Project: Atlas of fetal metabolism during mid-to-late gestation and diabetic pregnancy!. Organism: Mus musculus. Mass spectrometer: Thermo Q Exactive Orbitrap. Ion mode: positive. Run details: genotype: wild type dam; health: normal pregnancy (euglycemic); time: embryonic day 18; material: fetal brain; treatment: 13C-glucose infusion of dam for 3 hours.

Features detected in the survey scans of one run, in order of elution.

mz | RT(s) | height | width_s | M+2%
683.6933 | 1028 | 1.3e4 | 21 | -
420.7509 | 1028 | 1.3e4 | 55 | -
782.6177 | 1028 | 1.2e4 | 51 | -
882.5742 | 1028 | 1.2e4 | 24 | -
733.6712 | 1028 | 1.2e4 | 24 | -
653.6933 | 1028 | 1.1e4 | 21 | -
245.9786 | 1028 | 1.1e4 | 41 | -
498.7246 | 1028 | 1.1e4 | 24 | -
416.7409 | 1028 | 1.1e4 | 17 | -
89.0693 | 1028 | 1.1e4 | 41 | -
684.6926 | 1028 | 1.1e4 | 27 | -
741.6581 | 1028 | 1.1e4 | 17 | -
678.6532 | 1028 | 1.0e4 | 21 | -
753.6491 | 1028 | 1.0e4 | 17 | -
610.7024 | 1028 | 9.5e3 | 17 | -
611.7025 | 1028 | 9.4e3 | 17 | -
740.6531 | 1028 | 9.4e3 | 14 | -
634.7155 | 1028 | 8.8e3 | 45 | -
664.6794 | 1028 | 8.3e3 | 45 | -
775.6619 | 1028 | 8.0e3 | 17 | -
803.6264 | 1028 | 8.0e3 | 14 | -
784.6162 | 1028 | 7.6e3 | 17 | -
350.0063 | 1028 | 7.5e3 | 45 | -
783.6501 | 1028 | 7.5e3 | 17 | -
200.1833 | 1028 | 6.6e3 | 345 | -
752.6481 | 1028 | 6.4e3 | 14 | -
277.0942 | 1031 | 5.8e4 | 68 | -
744.6628 | 1031 | 3.4e4 | 41 | 50
212.0614 | 1031 | 2.8e4 | 34 | -
94.9062 | 1031 | 2.2e4 | 21 | -
212.1053 | 1031 | 2.1e4 | 38 | -
844.6195 | 1031 | 1.8e4 | 38 | -
806.6629 | 1031 | 1.7e4 | 34 | -
370.7530 | 1031 | 1.4e4 | 21 | -
692.6810 | 1031 | 1.1e4 | 14 | -
94.9326 | 1031 | 1.1e4 | 20 | -
598.6811 | 1031 | 1.1e4 | 51 | -
862.5919 | 1031 | 1.0e4 | 24 | -
703.6713 | 1031 | 1.0e4 | 21 | -
682.6622 | 1031 | 1.0e4 | 51 | -
838.6095 | 1031 | 9.3e3 | 17 | -
351.1306 | 1031 | 9.0e3 | 69 | -
95.0608 | 1031 | 7.3e3 | 283 | -
776.6084 | 1031 | 7.3e3 | 17 | -
592.7241 | 1031 | 6.8e3 | 21 | -
698.6361 | 1031 | 6.8e3 | 21 | -
250.0916 | 1031 | 6.6e3 | 17 | -
676.7056 | 1035 | 8.5e3 | 31 | -
795.6405 | 1035 | 7.7e3 | 21 | -
212.1774 | 1038 | 3.3e4 | 35 | -
912.6276 | 1038 | 8.0e3 | 14 | -
388.8027 | 1041 | 6.8e3 | 17 | -
350.8469 | 1045 | 6.2e3 | 17 | -
240.8859 | 1048 | 8.2e3 | 58 | -
118.0821 | 1048 | 4.0e3 | 109 | -
212.0521 | 1052 | 9.7e3 | 41 | -
253.1795 | 1052 | 4.5e3 | 148 | -
176.8832 | 1059 | 5.9e3 | 17 | -
151.0864 | 1059 | 4.3e3 | 84 | -
198.1233 | 1062 | 5.7e3 | 273 | -
136.0214 | 1066 | 4.5e4 | 184 | -
250.8429 | 1066 | 4.0e4 | 31 | -
234.8652 | 1066 | 3.3e4 | 27 | -
172.9192 | 1066 | 2.9e4 | 69 | -
254.8644 | 1066 | 2.8e4 | 27 | -
274.8578 | 1066 | 2.8e4 | 34 | -
336.8098 | 1066 | 2.5e4 | 27 | -
290.8315 | 1066 | 2.3e4 | 27 | -
102.0553 | 1066 | 2.3e4 | 652 | -
372.7773 | 1066 | 2.1e4 | 24 | -
332.7882 | 1066 | 1.8e4 | 24 | -
438.7495 | 1066 | 1.8e4 | 34 | -
320.8361 | 1066 | 1.7e4 | 41 | -
454.7237 | 1066 | 1.7e4 | 24 | -
332.8412 | 1066 | 1.6e4 | 24 | -
236.8629 | 1066 | 1.6e4 | 27 | -
520.6933 | 1066 | 1.5e4 | 24 | -
418.7551 | 1066 | 1.3e4 | 20 | -
402.7813 | 1066 | 1.2e4 | 31 | -
216.9089 | 1066 | 1.2e4 | 65 | -
212.8516 | 1066 | 1.2e4 | 31 | -
212.0543 | 1066 | 1.1e4 | 31 | -
292.8296 | 1066 | 1.1e4 | 20 | -
279.0925 | 1066 | 1.1e4 | 65 | -
374.7750 | 1066 | 1.1e4 | 14 | -
536.6681 | 1066 | 1.1e4 | 24 | -
422.7749 | 1066 | 1.1e4 | 41 | -
212.1377 | 1066 | 1.0e4 | 135 | -
358.8007 | 1066 | 9.6e3 | 27 | -
280.8437 | 1066 | 9.3e3 | 20 | -
522.6918 | 1066 | 9.1e3 | 17 | -
139.9778 | 1066 | 9.0e3 | 79 | -
440.7463 | 1066 | 8.9e3 | 24 | -
387.9623 | 1066 | 8.5e3 | 17 | -
252.8408 | 1066 | 8.1e3 | 27 | -
456.7207 | 1066 | 8.0e3 | 14 | -
166.0861 | 1066 | 7.8e3 | 321 | -
198.8985 | 1066 | 7.7e3 | 27 | -
620.6490 | 1066 | 7.4e3 | 14 | -
118.0502 | 1066 | 7.4e3 | 325 | -
235.1170 | 1066 | 7.4e3 | 318 | -
462.1452 | 1066 | 7.3e3 | 318 | -
496.7338 | 1066 | 7.2e3 | 13 | -
228.8851 | 1066 | 7.2e3 | 14 | -
118.1004 | 1066 | 7.1e3 | 74 | -
167.1469 | 1066 | 6.8e3 | 318 | -
128.0706 | 1066 | 6.4e3 | 321 | -
360.8287 | 1066 | 6.4e3 | 13 | -
203.2230 | 1066 | 6.2e3 | 67 | -
187.0962 | 1066 | 6.0e3 | 325 | -
201.1233 | 1066 | 5.7e3 | 245 | -
239.1485 | 1066 | 5.5e3 | 127 | -
300.2011 | 1066 | 5.4e3 | 328 | -
376.8018 | 1066 | 5.3e3 | 27 | -
113.0712 | 1066 | 5.2e3 | 31 | -
484.7266 | 1066 | 5.1e3 | 17 | -
356.8030 | 1069 | 2.3e4 | 34 | -
212.1174 | 1069 | 1.2e4 | 34 | -
504.7190 | 1069 | 9.2e3 | 31 | -
282.8801 | 1069 | 7.0e3 | 31 | -
294.8856 | 1069 | 6.2e3 | 17 | -
117.1388 | 1069 | 5.4e3 | 259 | -
177.0544 | 1069 | 4.6e3 | 48 | -
316.8146 | 1072 | 1.9e4 | 38 | -
238.8907 | 1072 | 1.8e4 | 48 | -
410.8187 | 1072 | 1.0e4 | 24 | -
235.9027 | 1072 | 7.8e3 | 34 | -
342.8267 | 1072 | 5.9e3 | 34 | -
147.1683 | 1072 | 4.0e3 | 28 | -
212.0148 | 1076 | 3.8e4 | 21 | -
152.9200 | 1076 | 3.7e4 | 34 | 28
194.8767 | 1076 | 3.6e4 | 38 | -
174.8957 | 1076 | 1.2e4 | 38 | -
250.8965 | 1076 | 1.1e4 | 27 | -
276.8556 | 1076 | 1.1e4 | 31 | -
196.8782 | 1076 | 8.9e3 | 34 | -
316.8673 | 1076 | 7.4e3 | 20 | -
372.8628 | 1076 | 7.3e3 | 21 | -
371.9886 | 1076 | 5.6e3 | 14 | -
260.8819 | 1076 | 5.2e3 | 14 | -
218.8913 | 1079 | 4.1e4 | 31 | 33
234.8695 | 1079 | 2.5e4 | 28 | -
156.9453 | 1079 | 2.3e4 | 38 | -
258.8839 | 1079 | 2.0e4 | 31 | -
300.8406 | 1079 | 1.5e4 | 28 | -
394.8452 | 1079 | 9.9e3 | 28 | -
200.9349 | 1079 | 8.2e3 | 86 | -
175.1188 | 1079 | 8.1e3 | 158 | -
212.9406 | 1079 | 7.5e3 | 28 | -
406.8006 | 1079 | 6.9e3 | 14 | -
328.8736 | 1079 | 5.9e3 | 14 | -
172.1695 | 1079 | 3.8e3 | 14 | -
216.1230 | 1079 | 3.8e3 | 50 | -
209.0686 | 1083 | 7.3e4 | 63 | 7
212.1785 | 1083 | 4.5e4 | 25 | -
142.0264 | 1083 | 3.3e4 | 59 | -
178.9028 | 1083 | 3.0e4 | 35 | -
289.9334 | 1083 | 1.7e4 | 32 | -
211.9568 | 1083 | 1.2e4 | 38 | -
234.9223 | 1083 | 1.0e4 | 24 | -
218.0420 | 1083 | 9.8e3 | 52 | -
222.9168 | 1083 | 9.7e3 | 38 | -
235.9565 | 1083 | 9.4e3 | 46 | -
244.9247 | 1083 | 6.8e3 | 25 | -
228.0064 | 1083 | 5.5e3 | 34 | -
350.8472 | 1083 | 5.2e3 | 14 | -
313.9331 | 1083 | 4.3e3 | 14 | -
184.9198 | 1086 | 5.7e4 | 32 | -
202.9177 | 1086 | 4.0e4 | 32 | 20
136.9461 | 1086 | 3.0e4 | 39 | 22
219.9292 | 1086 | 1.9e4 | 32 | -
242.9100 | 1086 | 1.8e4 | 29 | -
250.8910 | 1086 | 1.0e4 | 36 | -
158.9219 | 1086 | 1.0e4 | 35 | -
356.8889 | 1086 | 1.0e4 | 35 | -
312.8993 | 1086 | 1.0e4 | 36 | -
290.9173 | 1086 | 8.5e3 | 29 | -
266.9066 | 1086 | 5.7e3 | 18 | -
322.9018 | 1086 | 5.5e3 | 21 | -
152.9235 | 1086 | 5.2e3 | 18 | -
447.3456 | 1086 | 3.3e3 | 18 | -
218.8954 | 1090 | 2.9e4 | 36 | -
284.8667 | 1090 | 1.2e4 | 32 | -
390.8763 | 1090 | 9.6e3 | 36 | -
180.9039 | 1090 | 8.5e3 | 43 | -
438.8381 | 1090 | 8.4e3 | 82 | -
308.8815 | 1090 | 7.6e3 | 36 | -
312.8910 | 1090 | 6.4e3 | 32 | -
400.8802 | 1090 | 5.0e3 | 96 | -
198.0072 | 1090 | 4.8e3 | 86 | -
196.9378 | 1090 | 3.8e3 | 18 | -
156.9805 | 1090 | 3.7e3 | 25 | -
212.0620 | 1093 | 4.4e4 | 32 | -
434.8670 | 1093 | 8.7e3 | 50 | -
378.8727 | 1093 | 7.8e3 | 117 | -
367.9106 | 1093 | 7.4e3 | 61 | -
118.0726 | 1093 | 5.9e3 | 287 | -
212.1212 | 1093 | 5.8e3 | 46 | -
276.8856 | 1093 | 5.0e3 | 29 | -
212.1315 | 1097 | 2.6e4 | 25 | -
